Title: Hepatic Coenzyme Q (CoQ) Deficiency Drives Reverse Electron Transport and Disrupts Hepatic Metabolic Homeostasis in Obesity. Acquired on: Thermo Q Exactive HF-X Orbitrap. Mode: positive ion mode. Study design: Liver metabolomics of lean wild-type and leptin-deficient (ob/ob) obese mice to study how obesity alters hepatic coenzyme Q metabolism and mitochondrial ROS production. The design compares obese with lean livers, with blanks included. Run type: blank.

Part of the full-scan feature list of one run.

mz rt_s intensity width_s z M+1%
203.956 1242 1.0e4 10 - -
222.884 1242 7.5e3 9 - -
295.098 1242 7.2e3 14 - -
183.149 1243 1.3e4 8 - -
223.097 1243 1.3e4 175 - -
116.053 1243 1.1e4 38 - -
273.973 1243 1.0e4 32 - -
325.144 1243 1.0e4 86 - -
263.985 1243 8.5e3 27 - -
182.191 1243 8.3e3 8 - -
219.899 1243 8.0e3 11 - -
88.024 1245 1.1e4 20 - -
178.903 1245 1.1e4 73 - -
149.108 1245 7.4e3 13 - -
195.073 1246 1.7e4 52 - -
390.259 1246 1.3e4 57 - -
95.061 1246 1.2e4 116 - -
114.070 1246 1.1e4 111 - -
180.940 1246 9.1e3 47 - -
564.359 1246 7.4e3 20 - -
318.900 1247 9.7e3 18 - -
225.196 1247 9.2e3 19 - -
321.934 1247 9.2e3 8 - -
224.176 1247 9.0e3 30 - -
279.094 1247 6.7e3 9 - -
350.897 1249 1.9e4 67 - -
242.157 1249 1.2e4 50 - -
404.883 1249 1.2e4 64 - -
434.813 1249 1.0e4 39 - -
450.341 1249 8.7e3 22 - -
220.914 1250 1.1e4 38 - -
248.212 1250 1.1e4 49 - -
199.169 1250 1.0e4 22 - -
314.142 1250 7.1e3 12 - -
338.911 1251 1.9e4 96 - -
280.887 1251 1.3e4 51 - -
148.989 1251 1.2e4 54 - -
222.893 1251 1.2e4 51 - -
250.191 1251 9.5e3 14 - -
409.183 1251 8.7e3 14 - -
